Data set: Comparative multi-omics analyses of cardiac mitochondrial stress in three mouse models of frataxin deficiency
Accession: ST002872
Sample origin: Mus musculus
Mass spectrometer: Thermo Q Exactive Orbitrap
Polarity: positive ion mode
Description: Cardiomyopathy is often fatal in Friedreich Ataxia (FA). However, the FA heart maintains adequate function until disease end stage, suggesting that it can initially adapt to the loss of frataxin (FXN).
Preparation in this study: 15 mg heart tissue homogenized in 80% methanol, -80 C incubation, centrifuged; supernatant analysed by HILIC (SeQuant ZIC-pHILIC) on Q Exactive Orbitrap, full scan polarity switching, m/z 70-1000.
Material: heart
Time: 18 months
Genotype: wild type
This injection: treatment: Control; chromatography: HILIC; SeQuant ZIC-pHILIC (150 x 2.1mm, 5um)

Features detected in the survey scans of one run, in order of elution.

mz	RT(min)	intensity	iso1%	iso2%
262.907	14.79	3.9e4	-	-
128.953	14.79	3.6e4	-	-
123.594	14.81	2.1e5	-	-
268.163	14.81	7.8e4	-	-
240.925	14.81	2.9e4	-	-
502.002	14.83	1.7e5	12	-
246.192	14.83	5.0e4	-	-
506.958	14.83	4.6e4	-	-
270.120	14.83	2.9e4	-	-
457.268	14.83	2.9e4	-	-
484.975	14.87	8.8e4	-	-
113.046	14.87	3.9e4	-	-
304.175	14.89	4.4e4	-	-
247.178	14.91	1.2e5	-	-
327.085	14.91	7.4e4	-	-
586.177	14.91	7.1e4	-	-
689.121	14.91	4.3e4	-	-
560.915	14.91	3.5e4	-	-
415.134	14.91	3.2e4	-	-
224.083	14.91	3.1e4	-	-
704.954	14.93	4.6e4	-	-
784.027	14.93	3.0e4	-	-
680.999	14.96	2.5e5	16	-
340.019	14.96	1.2e5	-	-
358.029	14.96	1.0e5	-	-
277.013	14.96	4.2e4	-	-
574.073	14.96	3.4e4	-	-
316.051	14.98	2.9e5	17	13
210.061	14.98	2.1e5	-	-
702.982	14.98	2.0e5	14	-
384.967	14.98	1.8e5	-	-
275.024	14.98	1.0e5	-	-
256.043	14.98	9.3e4	-	-
554.999	14.98	7.4e4	33	-
483.992	14.98	5.5e4	-	-
460.949	14.98	5.5e4	-	-
556.987	14.98	5.2e4	-	-
400.970	14.98	4.8e4	-	-
356.058	14.98	4.8e4	-	-
576.994	14.98	3.9e4	-	-
230.990	15.00	1.1e5	-	-
407.030	15.00	9.9e4	21	-
409.018	15.00	6.7e4	-	-
724.964	15.00	6.6e4	-	-
407.043	15.00	5.4e4	-	-
256.030	15.00	4.0e4	-	-
193.034	15.00	3.1e4	-	-
297.057	15.02	1.3e5	16	-
261.121	15.02	5.7e4	-	-
318.040	15.02	3.7e4	-	-
431.000	15.02	2.9e4	-	-
378.959	15.02	2.8e4	-	-
422.952	15.02	2.8e4	-	-
234.077	15.04	3.8e5	8	5
148.060	15.04	3.4e5	-	-
236.998	15.04	3.3e5	7	-
354.007	15.04	4.1e4	-	-
252.972	15.04	2.9e4	-	-
405.199	15.04	2.8e4	-	-
166.052	15.04	2.8e4	-	-
100.112	15.06	6.7e4	-	-
130.086	15.10	3.7e5	-	-
487.213	15.13	1.1e5	19	-
306.075	15.17	4.1e5	11	5
286.049	15.19	2.9e4	-	-
325.160	15.21	2.4e5	15	-
262.128	15.21	7.2e4	-	-
147.104	15.21	5.5e4	-	-
328.057	15.24	4.7e4	-	-
147.105	15.26	9.0e4	-	-
174.124	15.26	8.0e4	-	-
204.123	15.28	3.2e5	-	-
160.133	15.28	3.0e5	-	-
133.074	15.28	1.3e5	-	-
509.091	15.28	9.7e4	-	-
343.164	15.28	4.6e4	-	-
303.202	15.32	3.0e4	-	-
487.109	15.34	1.5e5	16	-
413.164	15.34	4.7e4	-	-
633.214	15.34	3.5e4	-	-
423.182	15.34	3.5e4	-	-
249.102	15.34	3.1e4	-	-
129.102	15.36	3.9e5	8	-
84.081	15.36	3.4e5	6	-
169.095	15.36	3.3e5	6	-
148.110	15.36	2.5e5	7	-
191.077	15.36	1.7e5	-	-
102.091	15.36	1.6e5	-	-
159.610	15.36	1.6e5	-	-
293.218	15.36	9.0e4	-	-
327.079	15.36	7.9e4	-	-
289.053	15.36	5.3e4	-	-
164.143	15.36	3.8e4	-	-
513.130	15.36	3.2e4	-	-
329.069	15.36	3.0e4	-	-
291.113	15.39	5.7e4	-	-
267.071	15.39	3.4e4	-	-
446.084	15.41	1.9e5	14	-
486.063	15.41	1.7e5	15	-
610.186	15.41	1.5e5	24	-
